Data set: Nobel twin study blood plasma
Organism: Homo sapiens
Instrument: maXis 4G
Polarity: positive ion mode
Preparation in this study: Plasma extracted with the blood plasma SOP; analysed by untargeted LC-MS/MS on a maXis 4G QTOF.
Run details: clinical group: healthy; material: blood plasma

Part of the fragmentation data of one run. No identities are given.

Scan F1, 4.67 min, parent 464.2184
<pre>
'80.0572','0.244'
'128.0107','0.239'
'225.0987','0.332'
'269.1248','0.229'
'287.2013','0.405'
'297.1246','1.000'
'364.1307','0.205'
'412.2932','0.239'
'444.2656','0.200'
'464.2173','0.883'
</pre>

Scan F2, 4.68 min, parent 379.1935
<pre>
'132.0874','0.218'
'137.1401','0.292'
'159.1181','0.190'
'161.1289','0.338'
'172.9468','0.255'
'225.1656','0.208'
'230.0741','0.204'
'255.0694','0.250'
'281.2245','1.000'
'328.0071','0.236'
</pre>

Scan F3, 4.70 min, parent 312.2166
<pre>
'85.0275','0.559'
'107.0859','0.051'
'109.1013','0.045'
'121.1026','0.042'
'133.0997','0.049'
'144.1041','0.051'
'255.1133','0.053'
'297.1231','0.062'
'305.0838','0.032'
'312.2185','1.000'
</pre>

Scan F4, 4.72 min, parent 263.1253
<pre>
'111.9836','0.088'
'120.0218','0.101'
'151.9718','0.108'
'173.9843','0.085'
'194.9830','0.134'
'208.2092','0.116'
'214.9866','0.080'
'241.0978','0.075'
'242.0675','0.111'
'263.1232','1.000'
</pre>

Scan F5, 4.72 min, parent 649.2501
<pre>
'238.1071','0.212'
'253.1324','0.192'
'255.1127','0.188'
'281.1301','0.287'
'299.1428','0.295'
'325.1210','1.000'
'326.1160','0.214'
'616.2500','0.244'
'631.2398','0.459'
'649.2421','0.283'
</pre>

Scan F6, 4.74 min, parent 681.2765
<pre>
'212.1328','0.279'
'297.1301','0.271'
'299.1381','1.000'
'300.1559','0.264'
'325.1244','0.252'
'411.1490','0.233'
'429.1655','0.604'
'430.1714','0.302'
'531.2221','0.345'
'679.2637','0.333'
</pre>

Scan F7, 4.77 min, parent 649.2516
<pre>
'242.1020','0.514'
'255.1136','0.470'
'299.1407','1.000'
'301.1183','0.873'
'325.1188','0.900'
'616.2458','0.582'
'617.2670','0.701'
'631.2497','0.474'
'632.2405','0.470'
'649.2562','0.510'
</pre>

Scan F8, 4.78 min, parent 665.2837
<pre>
'86.0991','0.234'
'227.1165','0.285'
'243.1130','0.298'
'255.1099','0.588'
'283.1030','0.287'
'285.1196','0.223'
'299.1389','0.253'
'301.1185','1.000'
'303.1378','0.356'
'333.1428','0.835'
</pre>

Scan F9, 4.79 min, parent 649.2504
<pre>
'243.1190','0.329'
'283.1129','0.443'
'299.1382','0.352'
'301.1175','1.000'
'325.1180','0.776'
'329.1454','0.548'
'631.2388','0.352'
'647.2270','0.338'
'647.2810','0.652'
'649.2554','0.452'
</pre>

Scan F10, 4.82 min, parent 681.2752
<pre>
'211.1216','0.061'
'239.1125','0.060'
'271.1477','0.096'
'285.1241','0.070'
'299.1407','1.000'
'300.1427','0.216'
'351.1353','0.066'
'429.1665','0.609'
'430.1668','0.167'
'649.2531','0.091'
</pre>

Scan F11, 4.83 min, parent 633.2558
<pre>
'104.1076','0.227'
'174.0904','0.507'
'189.1000','0.517'
'217.1022','0.390'
'255.1156','0.372'
'273.1290','0.218'
'297.1226','0.260'
'299.1390','0.441'
'315.1342','0.233'
'633.2567','1.000'
</pre>

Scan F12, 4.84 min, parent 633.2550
<pre>
'176.0929','0.105'
'189.1041','0.134'
'217.0963','0.123'
'255.1140','0.184'
'299.1386','0.311'
'301.1177','0.127'
'333.1444','0.232'
'345.1480','0.180'
'631.2315','0.112'
'633.2496','1.000'
</pre>

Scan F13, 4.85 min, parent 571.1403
<pre>
'86.0985','0.252'
'184.0729','1.000'
'188.8543','0.183'
'265.0332','0.176'
'395.1005','0.198'
'419.0709','0.187'
'526.9880','0.176'
'527.9850','0.168'
'569.1978','0.256'
'571.1371','0.294'
</pre>

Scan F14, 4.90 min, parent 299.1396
<pre>
'123.0447','1.000'
'197.1037','0.189'
'202.9960','0.157'
'212.1326','0.212'
'225.1069','0.187'
'226.1082','0.205'
'240.0948','0.177'
'255.1217','0.187'
'271.1428','0.207'
'299.1364','0.821'
</pre>

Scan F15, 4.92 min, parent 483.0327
<pre>
'184.0678','0.278'
'193.0834','0.165'
'226.1104','0.140'
'265.0493','0.188'
'299.1253','0.140'
'359.1592','0.157'
'403.0812','0.343'
'421.0911','0.172'
'433.2902','0.127'
'483.0312','1.000'
</pre>

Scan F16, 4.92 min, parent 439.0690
<pre>
'123.0437','0.400'
'124.0447','0.070'
'131.0457','0.045'
'151.0393','0.162'
'203.0006','1.000'
'203.0705','0.062'
'204.0062','0.183'
'247.0796','0.044'
'271.0276','0.456'
'301.0367','0.157'
</pre>

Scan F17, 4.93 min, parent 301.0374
<pre>
'93.0682','0.037'
'123.0444','0.594'
'124.0476','0.122'
'161.1339','0.038'
'203.0012','1.000'
'203.0663','0.050'
'203.9988','0.067'
'213.1275','0.034'
'271.0306','0.088'
'299.1411','0.044'
</pre>

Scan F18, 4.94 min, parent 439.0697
<pre>
'123.0429','0.321'
'124.0464','0.060'
'131.0484','0.045'
'151.0394','0.266'
'203.0011','1.000'
'204.0027','0.112'
'271.0270','0.310'
'273.0318','0.044'
'301.0400','0.156'
'311.0884','0.044'
</pre>

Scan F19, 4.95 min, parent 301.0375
<pre>
'85.0289','0.092'
'123.0422','1.000'
'124.0495','0.060'
'131.0865','0.059'
'142.0844','0.089'
'191.0683','0.064'
'203.0011','0.885'
'204.0065','0.116'
'221.0782','0.079'
'299.1390','0.132'
</pre>

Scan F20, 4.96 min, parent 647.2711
<pre>
'253.0941','0.358'
'271.1052','0.317'
'299.1401','0.580'
'313.1189','0.690'
'315.1320','0.346'
'325.1200','0.446'
'329.1498','0.334'
'331.1284','0.420'
'629.2676','0.530'
'647.2684','1.000'
</pre>

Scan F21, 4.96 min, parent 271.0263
<pre>
'98.9748','0.131'
'123.0442','0.878'
'124.0439','0.168'
'193.1333','0.146'
'202.9993','1.000'
'204.0035','0.159'
'204.9689','0.119'
'211.2039','0.149'
'229.0707','0.146'
'246.1098','0.140'
</pre>

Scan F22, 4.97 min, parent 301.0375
<pre>
'81.0694','0.047'
'123.0440','0.461'
'128.0688','0.150'
'188.0888','0.047'
'198.0176','0.039'
'203.0005','1.000'
'204.9960','0.041'
'221.0831','0.049'
'271.0265','0.045'
'299.1453','0.074'
</pre>

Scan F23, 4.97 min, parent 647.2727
<pre>
'195.0934','0.281'
'253.1005','0.240'
'297.1154','0.237'
'299.1021','0.350'
'299.1375','0.237'
'315.1312','0.281'
'434.3314','0.198'
'514.1880','0.196'
'629.2654','0.237'
'647.2690','1.000'
</pre>

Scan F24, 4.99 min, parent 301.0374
<pre>
'85.0251','0.055'
'123.0437','0.642'
'124.0476','0.053'
'128.0692','0.207'
'188.0915','0.074'
'203.0007','1.000'
'204.0032','0.080'
'205.9987','0.056'
'271.0346','0.050'
'299.1386','0.130'
</pre>

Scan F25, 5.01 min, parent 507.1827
<pre>
'113.9630','0.457'
'136.9217','0.432'
'154.9326','0.269'
'229.9353','0.188'
'253.1897','0.207'
'300.1367','0.238'
'343.1367','0.259'
'425.1380','0.299'
'443.1361','1.000'
'459.1149','0.250'
</pre>

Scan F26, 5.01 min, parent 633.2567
<pre>
'174.0965','0.178'
'189.1038','0.167'
'217.1013','0.170'
'255.1122','0.188'
'295.1025','0.211'
'299.1391','0.214'
'301.1110','0.227'
'302.1334','0.193'
'601.2525','0.160'
'633.2599','1.000'
</pre>

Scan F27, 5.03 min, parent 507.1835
<pre>
'113.9633','0.349'
'136.9223','0.444'
'154.9321','0.397'
'232.9775','0.413'
'234.9489','0.428'
'343.1426','0.587'
'345.1767','0.548'
'363.1884','0.417'
'443.1416','1.000'
'461.1615','0.298'
</pre>

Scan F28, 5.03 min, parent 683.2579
<pre>
'163.0844','0.242'
'188.0857','0.284'
'217.0938','0.254'
'317.1150','0.391'
'333.1452','0.340'
'334.1507','0.239'
'341.1190','0.239'
'649.2490','1.000'
'650.2545','0.562'
'681.2717','0.605'
</pre>

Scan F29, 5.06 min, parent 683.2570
<pre>
'148.0759','0.351'
'243.1115','0.467'
'315.0986','0.436'
'333.1451','1.000'
'479.1677','0.668'
'511.1980','0.382'
'529.2161','0.440'
'547.2273','0.359'
'587.2088','0.463'
'629.2257','0.417'
</pre>

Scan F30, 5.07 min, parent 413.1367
<pre>
'142.9398','1.000'
'148.1233','0.155'
'160.9458','0.247'
'179.1051','0.123'
'184.1208','0.176'
'195.1156','0.123'
'254.1970','0.388'
'285.1823','0.123'
'351.1490','0.236'
'413.1376','0.304'
</pre>

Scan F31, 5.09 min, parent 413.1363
<pre>
'142.9380','1.000'
'198.1364','0.089'
'253.1878','0.098'
'254.1998','0.225'
'266.1720','0.085'
'272.2115','0.099'
'316.0281','0.075'
'352.1614','0.135'
'411.2142','0.107'
'413.1324','0.141'
</pre>

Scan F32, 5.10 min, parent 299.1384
<pre>
'83.0492','0.657'
'190.1117','0.687'
'202.9998','0.986'
'210.0839','0.761'
'211.1187','0.657'
'212.0258','0.717'
'224.0913','1.000'
'245.1440','0.731'
'256.0009','0.731'
'283.2625','0.731'
</pre>

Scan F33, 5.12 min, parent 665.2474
<pre>
'188.0712','0.747'
'232.0891','0.192'
'233.0947','0.245'
'269.0891','0.237'
'315.0959','0.575'
'315.1324','1.000'
'316.1404','0.223'
'333.1075','0.916'
'334.1169','0.223'
'443.1517','0.197'
</pre>

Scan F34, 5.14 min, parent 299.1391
<pre>
'123.0561','0.113'
'160.0769','0.116'
'169.1627','0.113'
'180.0988','0.116'
'195.1040','0.182'
'198.1157','0.126'
'201.0339','0.126'
'240.1230','0.124'
'284.1013','0.116'
'299.1404','1.000'
</pre>

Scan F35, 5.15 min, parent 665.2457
<pre>
'188.0687','0.551'
'205.0972','0.151'
'233.0905','0.148'
'241.0941','0.154'
'315.0984','0.555'
'315.1335','0.910'
'333.1105','1.000'
'334.1109','0.181'
'443.1453','0.207'
'529.2086','0.195'
</pre>

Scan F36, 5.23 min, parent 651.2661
<pre>
'205.1082','0.200'
'299.1378','0.688'
'301.1155','0.335'
'425.1967','0.179'
'427.1496','0.364'
'531.2409','0.231'
'631.2445','0.255'
'632.2351','0.229'
'633.2579','0.184'
'651.2646','1.000'
</pre>

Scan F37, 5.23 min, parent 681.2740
<pre>
'191.1185','0.224'
'299.1388','0.293'
'320.1441','0.247'
'341.1065','0.285'
'506.3470','0.357'
'530.2092','1.000'
'531.2269','0.308'
'647.2186','0.236'
'649.2580','0.422'
'661.2538','0.460'
</pre>

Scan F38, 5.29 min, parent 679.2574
<pre>
'159.0897','0.157'
'187.0866','1.000'
'188.0906','0.140'
'345.1383','0.202'
'373.1373','0.153'
'530.2131','0.130'
'561.2365','0.383'
'647.2431','0.141'
'658.1279','0.132'
'661.2518','0.366'
</pre>

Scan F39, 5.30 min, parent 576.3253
<pre>
'86.0951','0.170'
'104.1062','0.243'
'184.0741','1.000'
'283.1085','0.088'
'299.1406','0.098'
'408.1819','0.128'
'540.3047','0.271'
'541.3058','0.161'
'542.3381','0.088'
'558.3187','0.163'
</pre>

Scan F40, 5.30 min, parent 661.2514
<pre>
'205.0968','0.210'
'233.0947','0.257'
'269.0916','0.187'
'315.0940','0.596'
'315.1357','1.000'
'333.1068','0.619'
'443.1482','0.217'
'461.1548','0.198'
'528.1946','0.191'
'529.2081','0.246'
</pre>

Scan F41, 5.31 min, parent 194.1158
<pre>
'97.1000','0.363'
'98.9887','0.382'
'134.9629','0.206'
'135.0433','1.000'
'137.0900','0.226'
'138.0647','0.314'
'143.0005','0.471'
'146.9957','0.363'
'170.9716','0.382'
'172.9543','0.402'
</pre>

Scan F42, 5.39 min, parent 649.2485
<pre>
'188.0699','0.109'
'255.1095','0.219'
'299.1384','1.000'
'300.1376','0.251'
'301.1256','0.139'
'315.0981','0.108'
'326.1285','0.102'
'427.1490','0.182'
'445.1622','0.214'
'649.2577','0.108'
</pre>

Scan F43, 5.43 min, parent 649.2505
<pre>
'147.1171','0.095'
'184.0737','0.091'
'255.1190','0.224'
'264.1279','0.088'
'299.1383','1.000'
'300.1364','0.163'
'301.1152','0.124'
'325.1186','0.111'
'445.1589','0.224'
'513.2058','0.144'
</pre>

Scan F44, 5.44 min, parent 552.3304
<pre>
'86.0970','0.090'
'104.1051','0.241'
'124.9998','0.119'
'166.0605','0.074'
'184.0729','1.000'
'185.0749','0.059'
'258.1105','0.059'
'452.2329','0.066'
'454.2910','0.100'
'552.3317','0.672'
</pre>

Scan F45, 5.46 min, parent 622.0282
<pre>
'227.9254','0.043'
'230.9283','0.034'
'245.9428','0.041'
'285.9537','0.046'
'393.9691','0.070'
'414.3016','0.146'
'432.3177','0.082'
'475.9898','0.046'
'540.0071','0.101'
'622.0328','1.000'
</pre>

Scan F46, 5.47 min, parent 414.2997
<pre>
'142.9389','0.806'
'145.0335','0.746'
'147.1168','1.000'
'162.0544','0.821'
'196.9577','0.672'
'236.1298','0.672'
'257.1488','0.881'
'267.0981','0.731'
'321.2608','1.000'
'353.1235','0.791'
</pre>

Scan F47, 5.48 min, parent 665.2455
<pre>
'172.0751','0.163'
'188.0711','0.154'
'315.0987','0.512'
'315.1342','0.343'
'333.1096','0.514'
'443.1452','0.311'
'461.1581','0.177'
'511.1953','0.433'
'529.2084','1.000'
'530.2139','0.384'
</pre>

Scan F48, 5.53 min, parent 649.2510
<pre>
'205.0978','0.157'
'232.0960','0.118'
'255.1102','0.099'
'299.1383','1.000'
'315.1026','0.104'
'315.1275','0.103'
'443.1538','0.090'
'472.3011','0.214'
'631.2476','0.096'
'649.2528','0.343'
</pre>

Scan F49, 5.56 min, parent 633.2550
<pre>
'184.0777','0.157'
'211.1263','0.212'
'225.1110','0.157'
'248.1268','0.165'
'284.1159','0.177'
'299.1369','1.000'
'300.1447','0.154'
'313.1187','0.198'
'315.1312','0.157'
'631.2328','0.224'
</pre>

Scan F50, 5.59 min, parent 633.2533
<pre>
'129.1008','0.072'
'225.1042','0.068'
'239.1114','0.068'
'255.1153','0.076'
'271.1427','0.090'
'299.1390','1.000'
'300.1442','0.117'
'301.1390','0.129'
'427.1487','0.158'
'429.1678','0.065'
</pre>

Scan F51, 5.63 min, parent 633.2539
<pre>
'129.1032','0.113'
'197.1329','0.110'
'253.1389','0.127'
'299.1389','1.000'
'300.1406','0.519'
'345.1389','0.137'
'400.3373','0.156'
'418.3369','0.124'
'429.1656','0.160'
'633.2491','0.211'
</pre>

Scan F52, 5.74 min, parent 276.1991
<pre>
'81.0707','0.205'
'83.0822','0.173'
'95.0497','0.141'
'95.0875','0.107'
'105.0709','0.146'
'121.0979','0.102'
'163.1461','0.295'
'181.1613','0.239'
'199.0409','0.102'
'259.1754','1.000'
</pre>

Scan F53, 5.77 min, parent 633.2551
<pre>
'86.0967','0.289'
'120.0821','0.470'
'129.1000','0.415'
'254.1388','0.226'
'299.1408','1.000'
'301.1279','0.362'
'454.2031','0.192'
'516.5425','0.185'
'631.2342','0.296'
'633.2551','0.679'
</pre>

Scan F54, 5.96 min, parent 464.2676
<pre>
'81.0682','0.114'
'133.1025','0.151'
'149.1303','0.090'
'165.1654','0.232'
'189.1622','0.189'
'285.1910','0.162'
'428.2398','0.167'
'446.2599','0.612'
'447.2644','0.195'
'464.2711','1.000'
</pre>

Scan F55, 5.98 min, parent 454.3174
<pre>
'118.0238','0.078'
'135.0846','0.075'
'158.1091','0.082'
'161.1293','0.086'
'172.9926','0.078'
'304.9298','0.078'
'331.2332','0.093'
'338.1185','0.080'
'402.2357','0.078'
'454.3211','1.000'
</pre>

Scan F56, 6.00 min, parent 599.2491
<pre>
'169.1055','0.210'
'184.0730','0.349'
'285.1126','0.210'
'297.1245','0.417'
'299.1396','0.363'
'313.1157','0.183'
'581.2423','0.261'
'582.2482','0.339'
'595.9700','0.186'
'599.2551','1.000'
</pre>

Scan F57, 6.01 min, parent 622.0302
<pre>
'212.9169','0.034'
'287.2041','0.059'
'290.9337','0.054'
'301.1429','0.034'
'353.9608','0.037'
'415.9706','0.040'
'455.9797','0.039'
'540.0044','0.135'
'601.2643','0.046'
'622.0274','1.000'
</pre>

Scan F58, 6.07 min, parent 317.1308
<pre>
'163.0866','0.218'
'197.1063','0.118'
'206.1091','0.133'
'211.0856','0.105'
'217.0954','0.131'
'225.1009','0.154'
'229.0948','0.141'
'257.1092','0.130'
'299.1387','1.000'
'300.1431','0.215'
</pre>

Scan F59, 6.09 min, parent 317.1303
<pre>
'120.0792','0.207'
'161.0742','0.207'
'163.0851','0.238'
'191.0800','0.263'
'225.1048','0.402'
'240.1231','0.212'
'271.1449','0.231'
'288.1458','0.332'
'299.1382','1.000'
'300.1406','0.273'
</pre>

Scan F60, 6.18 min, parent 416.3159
<pre>
'76.0403','0.588'
'85.0652','0.179'
'119.0842','0.286'
'121.0973','0.160'
'133.0979','0.160'
'147.1110','0.190'
'201.1625','0.219'
'341.2815','0.401'
'342.2837','0.174'
'416.3174','1.000'
</pre>

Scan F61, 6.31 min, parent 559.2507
<pre>
'104.1055','0.065'
'125.0005','0.045'
'184.0737','0.565'
'209.1169','0.065'
'251.1274','0.038'
'281.1067','0.038'
'291.1206','1.000'
'292.1240','0.140'
'542.3196','0.101'
'543.3300','0.061'
</pre>

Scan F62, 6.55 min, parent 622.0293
<pre>
'244.9252','0.027'
'247.9317','0.028'
'254.9210','0.024'
'331.9464','0.025'
'393.9684','0.029'
'413.9752','0.023'
'475.9927','0.023'
'477.9915','0.044'
'540.0033','0.129'
'622.0303','1.000'
</pre>

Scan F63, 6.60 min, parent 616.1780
<pre>
'265.9459','0.047'
'482.1275','0.053'
'483.1273','0.074'
'497.1393','0.114'
'498.1425','0.223'
'499.1544','0.140'
'557.1652','0.358'
'558.1650','0.150'
'614.1823','0.061'
'616.1758','1.000'
</pre>

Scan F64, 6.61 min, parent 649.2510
<pre>
'188.0707','0.066'
'212.1295','0.057'
'271.1378','0.048'
'299.1379','1.000'
'300.1404','0.199'
'315.0968','0.092'
'333.1018','0.051'
'514.2225','0.053'
'647.2710','0.192'
'649.2526','0.058'
</pre>

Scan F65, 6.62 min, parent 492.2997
<pre>
'97.0630','0.383'
'112.1283','0.402'
'184.0720','0.449'
'313.2150','1.000'
'314.2315','0.477'
'319.2782','0.430'
'388.1239','0.477'
'456.2782','0.850'
'474.2830','0.719'
'475.2832','0.589'
</pre>

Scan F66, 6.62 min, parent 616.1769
<pre>
'159.1174','0.041'
'269.9325','0.041'
'373.1606','0.043'
'497.1388','0.129'
'498.1462','0.208'
'499.1479','0.099'
'557.1621','0.343'
'558.1623','0.167'
'614.1907','0.072'
'616.1750','1.000'
</pre>

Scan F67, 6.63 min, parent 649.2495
<pre>
'225.0973','0.115'
'226.0698','0.075'
'233.0951','0.098'
'256.1204','0.078'
'259.1036','0.078'
'299.1425','1.000'
'300.1348','0.161'
'324.0526','0.075'
'349.1513','0.090'
'647.2737','0.148'
</pre>

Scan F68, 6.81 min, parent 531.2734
<pre>
'119.0848','1.000'
'129.0537','0.123'
'133.0634','0.116'
'133.0989','0.061'
'135.0830','0.058'
'157.1035','0.058'
'303.9631','0.062'
'363.1346','0.069'
'367.2142','0.066'
'437.1953','0.061'
</pre>

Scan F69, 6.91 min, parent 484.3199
<pre>
'184.0732','0.318'
'186.1028','0.210'
'200.1470','0.161'
'285.1873','0.184'
'335.2545','0.354'
'419.2956','0.197'
'440.3276','1.000'
'441.3310','0.289'
'446.2028','0.216'
'484.3249','0.581'
</pre>

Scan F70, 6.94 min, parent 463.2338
<pre>
'141.0197','0.255'
'149.0596','0.356'
'184.0753','0.727'
'191.1073','0.727'
'231.1418','0.245'
'245.1515','0.277'
'287.2030','1.000'
'288.2109','0.237'
'339.1419','0.227'
'429.2991','0.234'
</pre>

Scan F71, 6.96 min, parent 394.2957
<pre>
'85.0287','0.139'
'101.0573','0.065'
'112.0538','0.072'
'145.0481','0.066'
'184.0721','0.081'
'187.0596','0.062'
'327.1227','0.073'
'374.2283','0.067'
'392.2839','0.070'
'394.2948','1.000'
</pre>

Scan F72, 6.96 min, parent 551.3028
<pre>
'104.1058','0.414'
'124.9969','0.172'
'184.0748','0.187'
'217.1577','0.181'
'432.2198','0.372'
'490.2911','0.480'
'491.2946','0.166'
'492.2961','0.172'
'548.8340','0.236'
'551.3046','1.000'
</pre>

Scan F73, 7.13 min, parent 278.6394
<pre>
'112.9882','0.693'
'118.9198','0.386'
'180.9549','0.351'
'181.0230','0.386'
'184.0728','1.000'
'194.0568','0.307'
'195.9492','0.298'
'240.1024','0.518'
'241.1162','0.324'
'270.1307','0.509'
</pre>

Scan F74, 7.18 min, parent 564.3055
<pre>
'104.1068','0.568'
'105.1109','0.138'
'146.9807','0.119'
'486.2452','0.087'
'505.2330','1.000'
'506.2383','0.102'
'561.2917','0.178'
'561.8059','0.096'
'562.2730','0.080'
'564.3083','0.962'
</pre>

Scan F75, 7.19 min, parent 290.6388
<pre>
'104.1052','0.310'
'174.9740','0.233'
'179.1483','0.233'
'180.9570','0.291'
'184.0739','1.000'
'185.0888','0.319'
'198.9731','0.305'
'224.1108','0.257'
'240.1001','0.409'
'247.1225','0.300'
</pre>

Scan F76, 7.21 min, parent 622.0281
<pre>
'245.9384','0.107'
'247.9340','0.072'
'274.9298','0.069'
'331.9608','0.101'
'351.9623','0.066'
'411.9760','0.057'
'477.9807','0.058'
'540.0111','0.085'
'558.0023','0.078'
'622.0272','1.000'
</pre>

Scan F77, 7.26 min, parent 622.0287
<pre>
'125.9966','0.042'
'165.0889','0.060'
'243.9347','0.050'
'268.9228','0.044'
'393.9760','0.064'
'455.9884','0.037'
'477.9865','0.046'
'540.0024','0.113'
'619.2827','0.037'
'622.0295','1.000'
</pre>

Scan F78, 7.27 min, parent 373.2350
<pre>
'85.0308','0.145'
'112.0811','0.138'
'185.0981','0.123'
'236.2486','0.251'
'297.1072','0.133'
'313.2396','0.138'
'354.2487','0.133'
'371.2209','0.732'
'371.3148','0.128'
'373.2388','1.000'
</pre>

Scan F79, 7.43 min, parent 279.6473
<pre>
'86.0958','0.219'
'104.1074','0.360'
'112.9916','0.140'
'118.9188','0.251'
'124.9990','0.547'
'136.9299','0.230'
'166.0618','0.174'
'181.0291','0.235'
'184.0730','1.000'
'240.0998','0.953'
</pre>

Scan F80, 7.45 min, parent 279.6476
<pre>
'86.0971','0.519'
'104.1103','0.253'
'118.9209','0.401'
'124.9999','0.488'
'131.0016','0.451'
'133.0596','0.586'
'184.0751','1.000'
'228.9787','0.395'
'240.0983','0.827'
'271.1418','0.346'
</pre>

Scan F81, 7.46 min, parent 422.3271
<pre>
'83.0860','0.030'
'85.0277','0.254'
'95.0846','0.114'
'123.1152','0.045'
'173.0949','0.025'
'177.0873','0.028'
'184.0723','0.039'
'381.6879','0.028'
'420.7639','0.046'
'422.3287','1.000'
</pre>

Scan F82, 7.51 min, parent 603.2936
<pre>
'104.1061','0.370'
'119.0876','0.356'
'155.0109','0.831'
'185.1298','0.361'
'199.1494','0.439'
'269.2252','1.000'
'361.2671','0.591'
'441.2395','0.465'
'483.2560','0.370'
'558.2877','0.422'
</pre>

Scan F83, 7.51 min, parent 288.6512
<pre>
'86.0956','0.422'
'95.0831','0.403'
'104.1059','0.374'
'125.0005','0.604'
'184.0747','0.850'
'206.9232','0.300'
'214.9417','0.297'
'240.0981','0.965'
'256.0023','1.000'
'258.1104','0.396'
</pre>

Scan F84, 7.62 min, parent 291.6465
<pre>
'104.1068','0.597'
'112.9883','0.754'
'118.9185','0.430'
'136.9287','0.570'
'155.0487','0.404'
'162.9467','0.395'
'180.9594','0.667'
'184.0735','1.000'
'193.1575','0.702'
'240.0948','0.491'
</pre>

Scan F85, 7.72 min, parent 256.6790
<pre>
'95.0867','0.652'
'127.0290','0.966'
'135.0822','0.449'
'152.1448','0.461'
'174.1759','0.506'
'177.0342','0.472'
'198.1035','0.449'
'230.0964','0.674'
'243.2060','0.506'
'248.1560','1.000'
</pre>

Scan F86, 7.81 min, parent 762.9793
<pre>
'86.0954','0.075'
'104.1065','1.000'
'105.1096','0.096'
'162.9462','0.060'
'184.0734','0.165'
'313.2735','0.085'
'459.2499','0.059'
'478.3287','0.139'
'515.3128','0.087'
'762.9808','0.880'
</pre>

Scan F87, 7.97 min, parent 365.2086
<pre>
'82.0726','0.070'
'184.0724','0.093'
'191.1360','0.071'
'212.0492','0.086'
'299.2003','0.119'
'331.2217','0.081'
'345.2090','0.066'
'348.3151','0.068'
'349.3109','0.106'
'365.2087','1.000'
</pre>

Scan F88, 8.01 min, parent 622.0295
<pre>
'122.0567','0.064'
'184.0736','0.107'
'245.9336','0.140'
'269.9393','0.086'
'287.9502','0.068'
'393.9722','0.067'
'518.3343','0.067'
'540.0035','0.079'
'558.0099','0.064'
'622.0270','1.000'
</pre>

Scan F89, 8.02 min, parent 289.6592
<pre>
'81.0676','0.280'
'86.0948','0.630'
'95.0870','0.309'
'104.1066','0.414'
'167.0352','0.262'
'184.0735','0.770'
'237.9939','0.318'
'240.1015','1.000'
'256.0016','0.819'
'281.1638','0.254'
</pre>

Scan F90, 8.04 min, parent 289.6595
<pre>
'86.0977','0.401'
'95.0851','0.233'
'104.1077','0.350'
'136.9323','0.245'
'184.0727','1.000'
'214.9366','0.273'
'237.9950','0.205'
'240.1020','0.958'
'256.0063','0.287'
'281.1547','0.224'
</pre>

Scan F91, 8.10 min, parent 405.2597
<pre>
'89.0436','0.027'
'163.0739','0.032'
'184.0706','0.067'
'223.0895','0.030'
'293.1324','0.050'
'331.1596','0.026'
'350.0571','0.030'
'403.1919','0.026'
'403.2426','0.025'
'405.2606','1.000'
</pre>

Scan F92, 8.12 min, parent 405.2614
<pre>
'105.0347','0.056'
'109.1005','0.079'
'130.0513','0.088'
'163.0755','0.085'
'184.0724','0.098'
'306.1805','0.060'
'353.2445','0.062'
'389.2438','0.061'
'403.2495','0.107'
'405.2636','1.000'
</pre>

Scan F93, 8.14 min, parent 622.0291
<pre>
'104.1080','0.106'
'184.0732','0.120'
'267.9454','0.063'
'269.9369','0.066'
'287.9476','0.072'
'305.2572','0.073'
'455.9879','0.102'
'477.9915','0.063'
'540.0191','0.088'
'622.0289','1.000'
</pre>

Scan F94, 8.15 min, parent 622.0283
<pre>
'228.9056','0.062'
'245.9405','0.080'
'309.9503','0.045'
'311.9434','0.052'
'329.9492','0.091'
'413.9767','0.056'
'475.2299','0.079'
'540.0095','0.101'
'620.4765','0.068'
'622.0302','1.000'
</pre>

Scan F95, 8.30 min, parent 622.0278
<pre>
'140.0682','0.072'
'184.0713','0.112'
'225.9333','0.094'
'227.9275','0.067'
'266.9276','0.069'
'365.3020','0.065'
'413.9771','0.074'
'540.0051','0.143'
'558.0165','0.119'
'622.0280','1.000'
</pre>

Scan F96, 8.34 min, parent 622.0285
<pre>
'184.0729','0.170'
'245.9365','0.072'
'248.9160','0.072'
'267.9431','0.046'
'274.9275','0.050'
'349.2279','0.055'
'477.9917','0.051'
'540.0067','0.217'
'558.0089','0.047'
'622.0310','1.000'
</pre>

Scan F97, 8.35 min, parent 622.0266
<pre>
'184.0695','0.128'
'228.9084','0.038'
'250.9107','0.061'
'274.9352','0.050'
'301.1434','0.073'
'335.1200','0.042'
'393.9744','0.050'
'394.9767','0.048'
'558.0094','0.040'
'622.0281','1.000'
</pre>

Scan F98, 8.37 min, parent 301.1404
<pre>
'105.0679','0.072'
'117.0723','0.079'
'133.1018','0.064'
'145.1059','0.078'
'211.9745','0.076'
'217.1964','0.065'
'254.1112','0.056'
'270.1045','0.070'
'282.1504','0.058'
'301.1422','1.000'
</pre>

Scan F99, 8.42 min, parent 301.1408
<pre>
'135.0791','1.000'
'199.9373','0.709'
'220.9716','0.618'
'246.9927','0.673'
'255.2128','0.800'
'260.8230','0.691'
'265.2570','0.727'
'270.1670','0.891'
'281.1613','0.636'
'299.1840','0.855'
</pre>

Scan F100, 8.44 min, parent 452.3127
<pre>
'165.1282','0.383'
'184.0724','0.820'
'280.3010','1.000'
'281.2962','0.536'
'298.3107','0.388'
'299.3245','0.410'
'307.2243','0.317'
'401.2946','0.279'
'434.2976','0.470'
'437.3496','0.372'
</pre>

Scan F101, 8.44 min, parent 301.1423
<pre>
'79.0534','0.099'
'91.0526','0.099'
'95.0839','0.096'
'111.0709','0.099'
'185.1933','0.119'
'213.1261','0.094'
'254.1033','0.112'
'267.1367','0.142'
'299.1880','0.107'
'301.1408','1.000'
</pre>

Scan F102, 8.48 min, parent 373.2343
<pre>
'95.0179','0.178'
'111.1163','0.208'
'147.1210','0.174'
'179.0865','0.174'
'267.0116','0.186'
'281.0179','0.203'
'323.1458','0.186'
'363.2288','0.208'
'371.2777','0.233'
'373.2311','1.000'
</pre>

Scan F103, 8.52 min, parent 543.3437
<pre>
'86.0961','0.156'
'104.1057','0.135'
'146.9816','1.000'
'184.0718','0.080'
'240.0994','0.122'
'341.3048','0.790'
'342.3110','0.117'
'487.2779','0.522'
'488.2854','0.114'
'543.3452','0.633'
</pre>

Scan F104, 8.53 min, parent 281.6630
<pre>
'104.1059','0.168'
'118.9205','0.115'
'124.9998','0.306'
'135.9229','0.109'
'136.9304','0.112'
'162.9460','0.089'
'167.0438','0.096'
'184.0718','0.474'
'240.0998','1.000'
'241.1023','0.110'
</pre>

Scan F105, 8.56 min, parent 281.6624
<pre>
'86.0952','0.226'
'118.9218','0.321'
'136.9300','0.288'
'172.9519','0.271'
'184.0740','0.802'
'198.9680','0.226'
'201.0536','0.210'
'222.1181','0.210'
'240.1018','1.000'
'247.2407','0.235'
</pre>

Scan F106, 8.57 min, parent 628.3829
<pre>
'122.0601','1.000'
'188.0950','0.624'
'220.0355','0.783'
'276.0570','0.349'
'544.3397','0.896'
'545.3432','0.306'
'592.3571','0.527'
'602.8411','0.248'
'611.3761','0.357'
'628.3824','0.291'
</pre>

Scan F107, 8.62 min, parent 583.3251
<pre>
'104.1093','0.170'
'152.1237','0.064'
'155.0099','0.162'
'184.0725','1.000'
'185.0748','0.069'
'341.3077','0.091'
'483.3112','0.070'
'495.2518','0.084'
'580.4039','0.383'
'581.4020','0.239'
</pre>

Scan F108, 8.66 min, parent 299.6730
<pre>
'95.0837','0.568'
'104.1060','1.000'
'136.9303','0.705'
'162.9437','0.710'
'180.9559','0.492'
'184.0724','0.885'
'240.1036','0.612'
'282.1663','0.404'
'291.1736','0.814'
'299.6756','0.935'
</pre>

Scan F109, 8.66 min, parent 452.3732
<pre>
'85.0303','0.165'
'95.0830','0.098'
'119.0859','0.061'
'142.9842','0.048'
'145.0923','0.066'
'198.9709','0.045'
'237.1501','0.050'
'434.3739','0.060'
'435.3041','0.046'
'452.3760','1.000'
</pre>

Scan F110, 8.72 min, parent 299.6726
<pre>
'86.0970','0.251'
'112.9893','0.245'
'118.9212','0.352'
'131.0024','0.314'
'136.9289','0.242'
'162.9461','0.257'
'184.0730','1.000'
'210.9675','0.329'
'291.1696','0.427'
'299.6725','0.603'
</pre>

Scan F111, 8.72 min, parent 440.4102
<pre>
'102.0899','0.033'
'184.0742','0.024'
'283.2637','0.131'
'284.2671','0.023'
'300.2893','0.033'
'340.3241','0.192'
'341.3234','0.035'
'387.3223','0.057'
'405.3324','0.062'
'440.4118','1.000'
</pre>

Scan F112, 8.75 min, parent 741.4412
<pre>
'86.0956','0.073'
'104.1062','0.050'
'124.9993','0.042'
'184.0733','0.757'
'185.0772','0.069'
'287.1335','0.047'
'543.3441','0.061'
'737.4953','0.038'
'738.5085','0.088'
'741.4387','1.000'
</pre>

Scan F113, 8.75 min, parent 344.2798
<pre>
'79.0546','0.122'
'106.0484','1.000'
'121.0658','0.102'
'164.0798','0.165'
'183.1156','0.183'
'225.1344','0.104'
'258.1451','0.138'
'283.2069','0.120'
'304.1346','0.122'
'310.1614','0.106'
</pre>

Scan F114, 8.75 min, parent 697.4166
<pre>
'124.9975','0.034'
'169.0487','0.033'
'184.0750','0.153'
'227.0878','0.031'
'514.3038','0.033'
'621.3164','0.042'
'693.4752','0.093'
'694.4776','0.098'
'695.4970','0.031'
'697.4168','1.000'
</pre>

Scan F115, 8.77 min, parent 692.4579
<pre>
'104.1048','0.193'
'121.0673','0.132'
'184.0746','0.616'
'233.1915','0.175'
'252.0680','0.088'
'335.0188','0.094'
'487.2866','0.097'
'524.3785','0.126'
'647.4391','0.096'
'692.4609','1.000'
</pre>

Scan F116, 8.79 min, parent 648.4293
<pre>
'124.9999','0.082'
'140.0680','0.095'
'147.0830','0.103'
'184.0721','1.000'
'185.0746','0.146'
'233.1928','0.209'
'331.2367','0.082'
'346.1479','0.081'
'646.4093','0.256'
'648.4272','0.997'
</pre>

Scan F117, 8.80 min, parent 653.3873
<pre>
'109.0242','0.025'
'121.0622','0.031'
'131.0753','0.025'
'165.0921','0.142'
'184.0712','0.111'
'329.1593','0.037'
'582.2825','0.030'
'650.4493','0.101'
'651.4521','0.045'
'653.3862','1.000'
</pre>

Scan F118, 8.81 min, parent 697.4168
<pre>
'165.0905','0.124'
'184.0728','0.481'
'195.1180','0.060'
'347.2246','0.079'
'393.2385','0.062'
'443.3521','0.061'
'518.2842','0.061'
'519.2727','0.067'
'694.4638','0.094'
'697.4142','1.000'
</pre>
